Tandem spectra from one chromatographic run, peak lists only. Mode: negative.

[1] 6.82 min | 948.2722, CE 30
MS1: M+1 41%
Peak m/z: 174.934, 194.926, 752.609, 772.329, 832.298, 912.286, 948.283
int: 15, 16, 31, 100, 33, 23, 17

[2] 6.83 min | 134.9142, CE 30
Peak m/z: 95.955
int: 100

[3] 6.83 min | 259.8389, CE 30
Peak m/z: 99.927, 179.881
int: 4, 100

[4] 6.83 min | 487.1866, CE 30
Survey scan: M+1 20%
Peak m/z: 130.058, 145.058, 225.046, 241.095, 244.101, 341.111, 356.111, 487.194
int: 31, 33, 69, 71, 100, 17, 69, 81

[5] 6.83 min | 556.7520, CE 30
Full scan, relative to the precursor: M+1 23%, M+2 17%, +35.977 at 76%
Peak m/z: 96.952, 336.832, 358.826, 360.823, 456.776, 458.788, 458.806
int: 9, 16, 8, 100, 38, 69, 19

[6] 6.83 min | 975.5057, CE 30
Peak m/z: 975.469, 975.522, 975.559
int: 20, 100, 80

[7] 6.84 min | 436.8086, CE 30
Peak m/z: 59.015, 96.958, 98.960, 216.904, 218.904, 238.878, 240.876, 258.883, 315.866, 316.856, 316.882, 336.835, 338.825, 338.844, 338.883
int: 6, 20, 14, 58, 67, 9, 73, 3, 7, 81, 11, 39, 22, 100, 4

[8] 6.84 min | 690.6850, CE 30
Peak m/z: 396.776, 456.793, 472.777, 494.749, 494.789, 592.719, 592.752
int: 9, 6, 3, 100, 7, 81, 6

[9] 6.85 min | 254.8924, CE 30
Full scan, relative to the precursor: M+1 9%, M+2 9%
Peak m/z: 150.938, 156.926, 174.937, 194.927, 236.889
int: 13, 100, 54, 7, 6

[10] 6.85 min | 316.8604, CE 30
Peak m/z: 96.960, 98.956, 136.939, 138.941, 216.897, 218.240, 218.895, 256.851, 272.873, 298.843, 316.863
int: 33, 12, 20, 13, 19, 4, 100, 5, 3, 8, 3

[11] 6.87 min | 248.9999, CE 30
Peak m/z: 248.979
int: 100

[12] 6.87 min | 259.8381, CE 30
Peak m/z: 99.926, 179.883
int: 7, 100

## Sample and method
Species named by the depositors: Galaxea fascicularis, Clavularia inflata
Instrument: ABI Sciex 6600 TripleTOF
Material: whole coral holobiont
Treatment: control (27 °C)
Time: 72 h
Method: HILIC, negative mode
Sample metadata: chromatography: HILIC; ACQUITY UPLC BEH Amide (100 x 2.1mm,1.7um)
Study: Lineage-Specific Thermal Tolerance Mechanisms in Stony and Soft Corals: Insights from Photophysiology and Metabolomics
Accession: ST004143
